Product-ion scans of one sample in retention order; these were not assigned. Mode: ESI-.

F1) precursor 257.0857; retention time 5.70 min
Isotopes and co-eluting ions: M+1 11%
strong (>30%): 74.024
medium (5-30%): 116.048 118.052
weak (<5%): 72.994

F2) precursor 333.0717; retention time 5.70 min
strong (>30%): 74.021 87.007 88.040 93.994 113.032 116.077 118.047 128.033 135.029 136.029 180.062 192.029

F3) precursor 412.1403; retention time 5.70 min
strong (>30%): 118.050
medium (5-30%): 74.027 88.037 112.054 119.052 130.047 130.060 185.047 212.111 215.070 229.079 253.100 259.083 271.107

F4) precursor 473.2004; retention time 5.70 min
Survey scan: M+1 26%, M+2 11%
strong (>30%): 186.089 314.149 429.173
medium (5-30%): 114.017 118.049 131.044 259.106 272.135 296.135 315.149 411.164 430.172 438.135 473.198

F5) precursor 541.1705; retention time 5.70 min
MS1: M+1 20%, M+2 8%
strong (>30%): 118.049 259.087
medium (5-30%): 215.068
weak (<5%): 429.173 473.201

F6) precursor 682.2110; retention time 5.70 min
strong (>30%): 259.090
medium (5-30%): 118.052 400.127
weak (<5%): 74.027 260.088 541.181

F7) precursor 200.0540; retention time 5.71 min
strong (>30%): 74.026
medium (5-30%): 118.053

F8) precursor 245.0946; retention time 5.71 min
strong (>30%): 100.020 144.049
medium (5-30%): 43.002 72.006 72.028
weak (<5%): 42.003 74.026 99.025 118.059 201.067

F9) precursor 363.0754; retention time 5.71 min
strong (>30%): 74.028 118.052 123.016 145.058
medium (5-30%): 93.994 101.070 108.008 132.003 135.029 140.030 145.002 149.028 189.083 200.050

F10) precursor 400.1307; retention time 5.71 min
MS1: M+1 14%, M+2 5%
strong (>30%): 118.050 259.092
medium (5-30%): 74.023 215.066

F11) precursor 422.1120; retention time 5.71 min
strong (>30%): 118.050 259.092
medium (5-30%): 123.019 215.064 281.071 290.025
weak (<5%): 74.023 93.992 171.035 191.003 193.024 235.066 237.052 260.025

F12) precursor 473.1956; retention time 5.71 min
strong (>30%): 314.142 429.179
medium (5-30%): 114.027 118.053 123.017 131.041 186.087 259.087 272.135 296.128 411.158 430.178 473.195
weak (<5%): 129.062

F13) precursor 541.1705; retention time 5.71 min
strong (>30%): 118.049 259.092
weak (<5%): 74.026 215.064

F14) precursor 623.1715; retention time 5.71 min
strong (>30%): 259.092
medium (5-30%): 118.052
weak (<5%): 200.054 260.086 400.130

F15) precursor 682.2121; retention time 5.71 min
strong (>30%): 259.092
medium (5-30%): 118.050 400.127
weak (<5%): 541.164

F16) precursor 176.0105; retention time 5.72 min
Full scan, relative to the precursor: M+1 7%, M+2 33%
strong (>30%): 74.029
medium (5-30%): 74.959

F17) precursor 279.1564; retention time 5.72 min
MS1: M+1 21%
strong (>30%): 74.025 118.050
medium (5-30%): 74.036 75.012

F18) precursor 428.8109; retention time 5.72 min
strong (>30%): 100.003 113.021 113.031 118.050 125.074 145.060 189.091 228.038 242.063 314.166 337.059 343.078

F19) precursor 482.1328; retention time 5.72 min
strong (>30%): 118.050 259.094
medium (5-30%): 215.068 314.146 429.178
weak (<5%): 74.027 114.018 144.080 186.088 200.052 258.283 260.092 281.069 473.189

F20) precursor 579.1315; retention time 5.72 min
strong (>30%): 118.052 259.087
medium (5-30%): 171.033 200.052 215.062 260.095 275.054 297.045 314.144 314.156 334.063 422.111 429.167 438.132

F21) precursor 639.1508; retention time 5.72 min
strong (>30%): 259.096
medium (5-30%): 118.052 200.058 260.092 275.061 400.118 422.096 438.053 438.079 482.128 522.249 565.523

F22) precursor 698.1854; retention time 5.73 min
strong (>30%): 259.087
medium (5-30%): 118.053 541.164 541.184 579.100 579.123 639.317 639.363
weak (<5%): 200.052 258.283 260.086 341.090 400.135 460.098

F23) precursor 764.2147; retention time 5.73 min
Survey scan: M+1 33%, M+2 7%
strong (>30%): 259.090
medium (5-30%): 118.050 400.124 482.141 541.161
weak (<5%): 200.054 258.285 260.081 260.097 482.116 563.163 682.210 704.173 704.196

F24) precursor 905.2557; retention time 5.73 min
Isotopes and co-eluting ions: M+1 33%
strong (>30%): 259.090 682.214
medium (5-30%): 341.090 400.135 482.128 541.167 623.173 623.190 624.173 845.232 846.143 905.251
weak (<5%): 563.150 764.206

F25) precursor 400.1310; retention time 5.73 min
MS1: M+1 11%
strong (>30%): 118.055 259.094
medium (5-30%): 74.024 215.062

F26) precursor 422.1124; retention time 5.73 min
strong (>30%): 118.049 259.094
medium (5-30%): 74.024 93.990 123.017 141.106 171.037 185.091 215.066 237.050 281.071 288.011 288.025 290.027

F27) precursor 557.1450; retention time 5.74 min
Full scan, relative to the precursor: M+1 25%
strong (>30%): 259.092
medium (5-30%): 118.056 260.108 275.056 383.223 416.102 498.249
weak (<5%): 74.025 200.056 215.056 215.072 275.068 382.244 400.127

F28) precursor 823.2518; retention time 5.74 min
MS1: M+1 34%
strong (>30%): 259.092 541.167 572.121
medium (5-30%): 134.046 260.095 400.118 437.056 682.206
weak (<5%): 118.053 192.990 210.997 323.042 328.039 394.042

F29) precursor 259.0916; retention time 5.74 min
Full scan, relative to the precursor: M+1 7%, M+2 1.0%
strong (>30%): 74.024 118.050
weak (<5%): 140.032

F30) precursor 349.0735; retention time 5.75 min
strong (>30%): 95.015 113.024
medium (5-30%): 89.025 118.044

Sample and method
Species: Homo sapiens
Instrument: ABI Sciex 6600 TripleTOF
Strain: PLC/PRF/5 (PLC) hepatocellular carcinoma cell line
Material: Cultured cells
Genotype: circLARP2 knockout
Sample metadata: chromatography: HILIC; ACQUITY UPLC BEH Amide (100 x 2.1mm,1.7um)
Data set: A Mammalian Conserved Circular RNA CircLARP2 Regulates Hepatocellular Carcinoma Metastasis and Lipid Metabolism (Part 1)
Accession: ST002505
